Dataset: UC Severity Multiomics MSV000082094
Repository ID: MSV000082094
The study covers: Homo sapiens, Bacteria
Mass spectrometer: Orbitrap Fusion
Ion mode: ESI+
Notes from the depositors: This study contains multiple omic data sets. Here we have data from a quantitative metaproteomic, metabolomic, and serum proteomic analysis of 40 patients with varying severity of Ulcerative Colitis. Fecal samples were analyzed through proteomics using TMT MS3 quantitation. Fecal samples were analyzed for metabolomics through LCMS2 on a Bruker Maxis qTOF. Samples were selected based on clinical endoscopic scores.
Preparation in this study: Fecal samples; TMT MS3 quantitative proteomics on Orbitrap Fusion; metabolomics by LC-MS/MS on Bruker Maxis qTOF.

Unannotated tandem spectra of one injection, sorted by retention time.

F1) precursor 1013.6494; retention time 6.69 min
large [50-100%]: 518.322 / 1013.659
medium [15-50%]: 496.341 / 519.326
small [0-15%]: 104.106 / 599.453 / 454.294 / 498.353 / 497.346 / 510.353 / 105.102 / 188.063

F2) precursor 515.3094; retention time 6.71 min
large [50-100%]: 459.243 / 104.107
small [0-15%]: 146.978 / 313.274 / 460.253 / 86.100 / 478.323

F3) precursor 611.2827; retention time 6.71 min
large [50-100%]: 311.137
medium [15-50%]: 611.289 / 312.137
small [0-15%]: 193.082 / 184.070 / 217.115 / 259.168 / 276.059 / 137.056 / 253.135 / 322.233 / 337.064 / 228.131 / 363.039

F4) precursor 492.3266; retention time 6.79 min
large [50-100%]: 184.073 / 374.271
medium [15-50%]: 356.256 / 104.108
small [0-15%]: 150.054 / 375.277 / 357.256 / 192.064 / 86.100 / 163.107 / 125.002 / 317.161 / 374.353 / 140.112

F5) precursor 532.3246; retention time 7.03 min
large [50-100%]: 372.249
medium [15-50%]: 373.257 / 354.240 / 242.114 / 260.125 / 471.281
small [0-15%]: 136.039 / 355.246 / 166.049 / 104.108 / 219.210 / 149.134 / 326.245 / 148.039

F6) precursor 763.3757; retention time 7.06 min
large [50-100%]: 421.228
medium [15-50%]: 365.136
small [0-15%]: 422.240 / 321.147 / 423.232 / 179.065 / 163.076 / 123.044 / 437.193 / 207.129 / 424.177 / 585.408 / 281.136 / 276.052

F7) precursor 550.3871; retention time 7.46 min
large [50-100%]: 184.070
medium [15-50%]: 104.106 / 367.315
small [0-15%]: 550.390 / 532.362 / 155.011 / 461.240 / 339.181 / 293.175 / 185.076 / 323.265 / 533.301 / 307.148 / 123.109

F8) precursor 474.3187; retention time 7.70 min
large [50-100%]: 196.060 / 178.049
medium [15-50%]: 160.040
small [0-15%]: 179.051 / 153.043 / 135.062 / 197.062 / 132.044 / 152.035 / 139.116 / 105.070

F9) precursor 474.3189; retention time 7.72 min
large [50-100%]: 196.059 / 178.049
medium [15-50%]: 160.041 / 134.060
small [0-15%]: 197.062 / 153.042 / 132.045 / 179.053 / 135.032 / 144.054

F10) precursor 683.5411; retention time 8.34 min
large [50-100%]: 353.266
medium [15-50%]: 354.269
small [0-15%]: 598.403 / 181.084 / 307.153 / 123.041 / 323.151 / 209.071 / 403.198 / 279.158 / 293.135 / 337.159 / 179.072 / 253.230

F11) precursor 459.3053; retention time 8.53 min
large [50-100%]: 459.306
small [0-15%]: 183.062 / 137.056 / 209.120 / 119.084 / 140.081 / 184.062 / 211.099 / 268.124 / 417.323 / 246.113 / 198.145 / 145.070 / 122.104

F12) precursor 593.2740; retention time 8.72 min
large [50-100%]: 593.272
medium [15-50%]: 533.249 / 591.259
small [0-15%]: 534.243 / 591.364 / 590.379 / 532.236 / 137.059 / 505.206 / 280.147 / 184.073 / 531.235 / 233.115 / 531.342

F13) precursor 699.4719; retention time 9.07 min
large [50-100%]: 184.072
medium [15-50%]: 253.102 / 339.138 / 209.077 / 697.397
small [0-15%]: 441.214 / 425.180 / 233.173 / 427.191 / 411.197 / 137.060 / 237.104 / 281.136 / 313.176

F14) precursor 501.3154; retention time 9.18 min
large [50-100%]: 501.316
small [0-15%]: 197.115 / 279.124 / 221.114 / 179.099 / 239.084 / 237.102 / 499.381 / 220.147 / 223.089 / 291.094 / 297.134 / 121.063 / 253.136

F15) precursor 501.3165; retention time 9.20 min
large [50-100%]: 501.318
small [0-15%]: 123.076 / 181.087 / 123.041 / 95.088 / 251.160 / 251.124 / 197.079 / 231.093 / 124.090 / 272.031 / 279.127 / 109.063 / 295.161

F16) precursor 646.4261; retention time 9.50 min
large [50-100%]: 646.433
medium [15-50%]: 262.142 / 234.150
small [0-15%]: 534.307 / 586.410 / 329.160 / 474.276 / 211.102 / 280.158 / 253.106 / 197.079 / 311.139 / 587.418 / 414.259

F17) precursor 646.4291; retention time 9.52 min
large [50-100%]: 646.425
medium [15-50%]: 234.146 / 280.151
small [0-15%]: 586.415 / 329.154 / 534.315 / 262.142 / 207.136 / 241.112 / 587.478 / 223.095 / 474.282 / 587.408 / 295.155

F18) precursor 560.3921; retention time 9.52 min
large [50-100%]: 560.386
medium [15-50%]: 448.262 / 236.126 / 177.089
small [0-15%]: 449.264 / 500.366 / 181.120 / 336.139 / 446.244 / 558.368 / 217.086 / 388.242 / 208.129 / 199.096

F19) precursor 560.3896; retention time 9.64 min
large [50-100%]: 560.384
medium [15-50%]: 500.366 / 236.126 / 254.136 / 388.244 / 448.264 / 218.116
small [0-15%]: 305.168 / 190.122 / 501.372 / 208.131 / 276.117 / 389.245 / 163.112

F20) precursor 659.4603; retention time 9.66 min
large [50-100%]: 659.464
medium [15-50%]: 599.440 / 333.142
small [0-15%]: 181.080 / 267.118 / 329.156 / 600.438 / 547.330 / 123.042 / 334.129 / 353.207 / 548.319 / 601.439 / 193.088

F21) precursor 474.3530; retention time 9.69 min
large [50-100%]: 474.351
medium [15-50%]: 362.224 / 305.124
small [0-15%]: 179.065 / 361.193 / 181.085 / 137.054 / 157.091 / 417.367 / 363.234 / 365.183 / 113.062 / 219.100 / 253.104

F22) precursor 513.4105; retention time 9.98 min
large [50-100%]: 513.413
small [0-15%]: 183.063 / 123.040 / 137.055 / 195.099 / 138.066 / 267.117 / 197.078 / 193.082 / 323.142 / 307.153 / 209.076 / 165.092 / 121.101

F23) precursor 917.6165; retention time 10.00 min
large [50-100%]: 471.238 / 415.175 / 527.298 / 581.236
medium [15-50%]: 637.300 / 528.305 / 472.237 / 675.354 / 693.361 / 563.227 / 731.414 / 619.290 / 416.176 / 582.237

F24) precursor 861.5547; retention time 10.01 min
large [50-100%]: 415.173 / 471.236 / 527.304
medium [15-50%]: 581.236 / 528.303 / 416.181 / 472.239 / 563.228
small [0-15%]: 619.283 / 675.353 / 637.293 / 149.059 / 582.239 / 731.421

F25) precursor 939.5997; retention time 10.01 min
large [50-100%]: 939.600
small [0-15%]: 415.168 / 583.241 / 694.364 / 471.238 / 473.239 / 732.438 / 637.308 / 639.320 / 693.357 / 582.246 / 527.298 / 499.225 / 751.435

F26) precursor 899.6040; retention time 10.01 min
large [50-100%]: 899.609 / 219.176
small [0-15%]: 220.177 / 262.196 / 325.166 / 231.115 / 193.082 / 459.219 / 497.291 / 681.446 / 151.070 / 219.097 / 251.127 / 293.180

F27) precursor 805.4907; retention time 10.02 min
large [50-100%]: 415.173 / 527.298 / 471.238
medium [15-50%]: 528.299 / 472.234 / 563.224 / 581.236 / 583.358 / 675.340 / 416.178 / 619.284
small [0-15%]: 267.116 / 582.234 / 805.487

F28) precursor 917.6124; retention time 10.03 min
large [50-100%]: 527.298 / 471.235 / 415.173 / 581.235
medium [15-50%]: 528.299 / 637.298 / 472.238 / 416.177 / 563.226 / 693.357 / 675.347 / 582.241 / 731.414
small [0-15%]: 638.297

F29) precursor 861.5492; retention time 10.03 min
large [50-100%]: 415.173 / 527.296 / 471.234
medium [15-50%]: 581.237 / 528.298 / 472.238 / 563.220 / 416.171
small [0-15%]: 619.277 / 582.236 / 637.289 / 731.407 / 675.345 / 564.225

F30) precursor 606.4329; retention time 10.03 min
large [50-100%]: 322.162
medium [15-50%]: 276.157 / 323.166 / 304.149
small [0-15%]: 434.286 / 277.162 / 606.432 / 305.154 / 546.411 / 235.132 / 324.172 / 388.280 / 217.122 / 435.280
